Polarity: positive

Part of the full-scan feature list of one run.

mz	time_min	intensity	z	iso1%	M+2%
263.932	0.06	2.2e3	-	-	-
271.920	0.08	3.8e3	-	-	-
325.922	0.08	3.0e3	-	-	-
81.521	0.08	2.6e3	-	-	-
291.969	0.08	2.2e3	-	-	-
208.944	0.10	3.4e3	-	-	-
230.893	0.10	2.9e3	-	-	-
307.912	0.11	2.8e3	-	-	-
232.930	0.12	5.6e3	-	-	-
220.166	0.13	3.0e3	-	-	-
271.920	0.15	3.5e3	-	-	-
291.964	0.16	2.2e3	-	-	-
325.917	0.17	2.7e3	-	-	-
220.172	0.19	3.4e3	-	-	-
216.089	0.20	2.8e3	-	-	-
272.936	0.21	4.7e3	-	-	-
357.084	0.22	3.2e3	-	-	-
237.077	0.22	3.2e3	-	-	-
325.919	0.25	2.6e3	-	-	-
263.932	0.25	2.1e3	-	-	-
230.889	0.26	3.5e3	-	-	-
146.975	0.26	2.2e3	-	-	-
261.898	0.26	2.1e3	-	-	-
98.962	0.26	5.3e3	-	-	-
255.010	0.26	3.1e3	-	-	-
100.957	0.26	2.2e3	-	-	-
156.990	0.26	2.1e3	-	-	-
141.001	0.27	7.2e3	-	-	-
295.122	0.27	5.0e3	-	-	-
297.119	0.27	3.8e3	-	-	-
216.089	0.27	2.6e3	-	-	-
147.991	0.27	2.4e3	-	-	-
129.138	0.29	5.9e3	1	9	-
112.112	0.29	4.0e3	-	-	-
146.164	0.29	3.8e3	-	-	-
215.226	0.30	2.5e3	-	-	-
186.037	0.30	3.2e3	-	-	-
177.571	0.30	2.4e3	-	-	-
159.561	0.30	2.3e3	-	-	-
100.549	0.30	2.2e3	-	-	-
223.990	0.31	1.0e4	-	-	-
151.036	0.31	1.0e4	-	-	-
169.048	0.31	9.9e3	-	-	-
146.030	0.31	9.0e3	-	-	-
95.059	0.31	8.7e3	-	-	-
198.942	0.31	8.2e3	-	-	-
82.014	0.31	8.0e3	-	-	-
244.002	0.31	7.2e3	-	-	-
204.046	0.31	5.7e3	1	15	15
126.998	0.31	4.8e3	-	-	-
275.987	0.31	3.8e3	-	-	-
216.950	0.31	3.7e3	-	-	-
168.567	0.31	3.4e3	1	21	-
300.079	0.31	3.3e3	-	-	-
302.040	0.31	3.3e3	-	-	-
323.093	0.31	3.1e3	-	-	-
168.026	0.31	2.9e3	-	-	-
256.954	0.31	2.6e3	-	-	-
149.951	0.31	2.2e3	-	-	-
229.142	0.31	2.1e3	-	-	-
178.122	0.31	2.1e3	-	-	-
325.164	0.31	7.3e3	-	-	-
299.045	0.31	3.4e3	-	-	-
125.037	0.31	2.2e3	-	-	-
185.117	0.32	5.5e3	-	-	-
424.899	0.32	1.0e4	-	-	-
404.998	0.32	7.5e3	-	-	-
372.885	0.32	4.7e3	-	-	-
492.888	0.32	4.7e3	-	-	-
356.912	0.32	4.3e3	-	-	-
236.907	0.32	4.2e3	-	-	-
420.972	0.32	4.1e3	-	-	-
560.878	0.32	3.6e3	-	-	-
177.062	0.32	2.3e3	-	-	-
562.967	0.33	1.2e4	-	-	-
456.850	0.33	1.0e4	-	-	-
546.996	0.33	9.5e3	-	-	-
786.834	0.33	8.2e3	-	-	-
508.863	0.33	8.0e3	-	-	-
524.839	0.33	7.7e3	-	-	-
578.942	0.33	7.0e3	-	-	-
660.814	0.33	7.0e3	-	-	-
200.042	0.33	6.8e3	-	-	-
592.826	0.33	6.5e3	-	-	-
498.905	0.33	5.8e3	-	-	-
576.852	0.33	5.7e3	-	-	-
728.801	0.33	5.6e3	-	-	-
479.853	0.33	5.5e3	-	-	-
854.823	0.33	5.3e3	-	-	-
322.870	0.33	4.8e3	-	-	-
90.977	0.33	4.6e3	-	-	-
676.791	0.33	4.5e3	-	-	-
540.812	0.33	4.2e3	-	-	-
744.778	0.33	3.8e3	-	-	-
634.884	0.33	3.8e3	-	-	-
495.826	0.33	3.6e3	-	-	-
388.862	0.33	3.5e3	-	-	-
702.875	0.33	3.3e3	-	-	-
189.161	0.33	3.1e3	-	-	-
812.765	0.33	2.7e3	-	-	-
864.775	0.33	2.7e3	-	-	-
351.993	0.33	2.5e3	-	-	-
361.001	0.33	2.3e3	-	-	-
193.036	0.33	2.1e3	-	-	-
216.017	0.33	1.2e4	-	-	-
970.734	0.33	1.2e4	-	-	-
362.929	0.33	1.2e4	-	-	-
954.756	0.33	1.1e4	-	-	-
986.705	0.33	1.0e4	-	-	-
714.754	0.33	1.0e4	-	-	-
510.793	0.33	1.0e4	-	-	-
616.817	0.33	9.9e3	-	-	-
548.829	0.33	9.8e3	-	-	-
192.912	0.33	7.7e3	-	-	-
564.801	0.33	7.3e3	-	-	-
752.794	0.33	7.2e3	-	-	-
358.837	0.33	6.4e3	-	-	-
532.855	0.33	6.4e3	-	-	-
371.034	0.33	6.0e3	-	-	-
836.757	0.33	5.8e3	-	-	-
231.991	0.33	5.6e3	-	-	-
387.009	0.33	5.4e3	-	-	-
820.780	0.33	5.4e3	-	-	-
448.891	0.33	4.3e3	-	-	-
344.862	0.33	4.2e3	-	-	-
608.802	0.33	3.8e3	-	-	-
292.848	0.33	3.7e3	-	-	-
648.764	0.33	3.4e3	-	-	-
590.973	0.33	3.2e3	-	-	-
380.905	0.33	3.2e3	-	-	-
804.808	0.33	2.2e3	-	-	-
507.865	0.34	4.6e3	-	-	-
213.077	0.34	3.9e3	-	-	-
179.092	0.34	2.6e3	-	-	-
180.904	0.35	1.2e4	-	-	-
196.878	0.35	1.1e4	-	-	-
229.982	0.35	7.6e3	-	-	-
245.955	0.35	5.7e3	-	-	-
212.852	0.35	3.7e3	-	-	-
203.934	0.35	3.6e3	-	-	-
185.961	0.35	1.2e4	-	-	-
156.078	0.35	1.0e4	-	-	-
433.219	0.35	8.1e3	-	-	-
344.035	0.35	7.1e3	-	-	-
110.071	0.35	6.7e3	-	-	-
164.931	0.35	5.8e3	-	-	-
290.149	0.35	3.8e3	-	-	-
445.092	0.35	3.5e3	-	-	-
139.531	0.35	3.0e3	-	-	-
155.044	0.35	2.1e3	-	-	-
162.957	0.35	2.0e3	-	-	-
152.033	0.36	1.2e4	-	-	-
316.994	0.36	9.6e3	-	-	-
290.967	0.36	7.2e3	-	-	-
137.071	0.36	6.8e3	-	-	-
102.055	0.36	5.9e3	-	-	-
274.992	0.36	5.8e3	-	-	-
349.941	0.36	4.9e3	-	-	-
327.960	0.36	4.6e3	-	-	-
322.038	0.36	4.3e3	-	-	-
241.032	0.36	4.0e3	-	-	-
159.077	0.36	3.7e3	-	-	-
346.042	0.36	3.5e3	-	-	-
365.918	0.36	3.5e3	-	-	-
291.131	0.36	2.8e3	-	-	-
485.301	0.36	2.2e3	-	-	-
126.022	0.36	9.9e3	-	-	-
306.063	0.36	9.5e3	-	-	-
195.003	0.36	6.1e3	-	-	-
485.066	0.36	5.1e3	-	-	-
501.044	0.36	3.8e3	-	-	-
489.120	0.36	3.7e3	-	-	-
356.021	0.36	3.2e3	-	-	-
512.109	0.36	3.0e3	-	-	-
414.979	0.36	2.8e3	-	-	-
511.102	0.36	2.5e3	-	-	-
216.986	0.36	2.2e3	-	-	-
334.036	0.37	6.3e3	-	-	-
518.274	0.37	3.3e3	-	-	-
97.028	0.37	3.0e3	-	-	-
136.048	0.37	1.1e4	-	-	-
154.060	0.37	5.4e3	-	-	-
663.098	0.37	5.0e3	-	-	-
138.055	0.37	3.5e3	-	-	-
212.045	0.37	3.1e3	-	-	-
479.054	0.37	2.2e3	-	-	-
487.036	0.38	1.2e4	1	12	-
471.064	0.38	1.0e4	-	-	-
509.019	0.38	3.9e3	-	-	-
132.904	0.38	3.7e3	-	-	-
198.021	0.38	3.4e3	-	-	-
503.007	0.38	3.2e3	-	-	-
115.050	0.38	3.1e3	-	-	-
563.022	0.38	2.7e3	-	-	-
352.067	0.38	2.5e3	-	-	-
524.997	0.38	2.2e3	-	-	-
493.048	0.38	2.1e3	-	-	-
268.003	0.38	2.1e3	-	-	-
276.123	0.38	1.1e4	-	-	-
308.094	0.38	5.3e3	-	-	-
